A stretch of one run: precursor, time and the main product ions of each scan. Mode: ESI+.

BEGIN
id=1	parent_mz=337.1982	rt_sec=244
M/Z | I(rel)
---: | ---:
141.936 | 19
145.102 | 14
179.074 | 22
186.959 | 15
193.084 | 20
243.206 | 20
265.150 | 18
276.024 | 20
293.150 | 19
311.167 | 22
317.188 | 16
319.154 | 26
319.211 | 19
324.958 | 25
335.138 | 19
335.179 | 18
335.213 | 16
337.196 | 100
END

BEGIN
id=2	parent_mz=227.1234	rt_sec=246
M/Z | I(rel)
---: | ---:
109.100 | 14
138.132 | 17
149.132 | 19
159.102 | 17
166.987 | 16
168.094 | 17
171.093 | 16
180.007 | 19
181.999 | 14
182.136 | 18
184.961 | 13
185.940 | 14
192.079 | 20
208.032 | 14
209.081 | 17
217.110 | 19
225.145 | 19
227.125 | 100
END

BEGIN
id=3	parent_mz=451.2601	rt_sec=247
M/Z | I(rel)
---: | ---:
133.099 | 60
137.056 | 53
191.098 | 62
221.128 | 63
259.192 | 54
265.150 | 56
273.174 | 57
312.147 | 56
336.017 | 54
336.184 | 81
349.214 | 100
351.215 | 52
376.130 | 52
382.087 | 60
430.118 | 66
431.253 | 53
449.247 | 94
449.447 | 74
END

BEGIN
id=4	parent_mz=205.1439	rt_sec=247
M/Z | I(rel)
---: | ---:
109.060 | 91
115.000 | 46
137.091 | 71
147.035 | 41
165.071 | 39
184.053 | 100
194.075 | 75
203.150 | 66
END

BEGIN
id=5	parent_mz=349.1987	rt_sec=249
M/Z | I(rel)
---: | ---:
79.946 | 28
99.077 | 26
135.002 | 25
143.009 | 22
149.009 | 29
177.092 | 18
190.104 | 24
243.017 | 22
281.092 | 28
298.128 | 23
306.334 | 22
329.100 | 21
329.136 | 20
330.205 | 24
333.206 | 36
340.184 | 19
347.150 | 46
349.196 | 100
END

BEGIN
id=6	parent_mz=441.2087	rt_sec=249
M/Z | I(rel)
---: | ---:
109.100 | 26
140.064 | 23
140.838 | 24
167.108 | 24
192.987 | 22
231.062 | 22
253.106 | 24
262.071 | 24
305.120 | 23
321.123 | 31
327.085 | 22
370.109 | 24
387.279 | 26
412.679 | 24
415.133 | 22
424.134 | 26
439.271 | 67
441.204 | 100
END

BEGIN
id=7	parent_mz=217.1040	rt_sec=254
M/Z | I(rel)
---: | ---:
100.992 | 18
129.986 | 5
152.137 | 12
170.981 | 10
175.001 | 8
176.056 | 15
187.157 | 19
193.004 | 10
197.143 | 15
199.084 | 13
210.047 | 11
215.086 | 11
215.115 | 12
217.105 | 100
END

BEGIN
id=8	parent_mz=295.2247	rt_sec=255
M/Z | I(rel)
---: | ---:
97.061 | 45
135.111 | 30
151.105 | 32
153.081 | 33
160.132 | 100
161.136 | 58
175.117 | 31
177.127 | 32
185.132 | 37
191.065 | 30
213.877 | 42
235.137 | 42
237.112 | 35
241.106 | 32
277.210 | 29
278.219 | 40
293.246 | 41
295.222 | 41
END

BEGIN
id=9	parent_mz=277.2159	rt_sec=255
M/Z | I(rel)
---: | ---:
139.072 | 63
148.123 | 100
152.940 | 51
169.053 | 44
174.112 | 68
203.082 | 71
208.090 | 20
235.109 | 14
237.029 | 93
266.103 | 76
275.102 | 61
275.211 | 24
277.219 | 80
END

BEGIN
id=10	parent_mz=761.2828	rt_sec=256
M/Z | I(rel)
---: | ---:
129.102 | 53
184.075 | 42
186.121 | 95
218.203 | 42
293.068 | 45
337.101 | 54
340.126 | 45
355.114 | 100
365.171 | 42
369.132 | 65
385.137 | 51
495.270 | 43
520.164 | 45
602.857 | 48
737.085 | 51
758.924 | 43
759.118 | 52
759.436 | 46
END

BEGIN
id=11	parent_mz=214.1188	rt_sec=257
M/Z | I(rel)
---: | ---:
85.913 | 19
130.122 | 21
152.137 | 26
169.120 | 23
176.116 | 17
178.137 | 27
181.127 | 22
196.135 | 20
202.096 | 6
214.118 | 100
END

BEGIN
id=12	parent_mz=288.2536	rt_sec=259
M/Z | I(rel)
---: | ---:
99.083 | 24
108.075 | 19
109.060 | 21
114.041 | 18
116.099 | 20
124.087 | 16
126.099 | 25
129.093 | 27
143.097 | 20
158.117 | 17
225.222 | 17
245.115 | 24
249.149 | 15
252.234 | 100
269.176 | 18
270.252 | 17
271.234 | 16
273.184 | 19
END

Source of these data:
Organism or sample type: Homo sapiens
MS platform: maXis
Material: skin swab
Method: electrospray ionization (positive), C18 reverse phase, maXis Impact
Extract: ethanol-water (1:1)
Clinical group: healthy
Data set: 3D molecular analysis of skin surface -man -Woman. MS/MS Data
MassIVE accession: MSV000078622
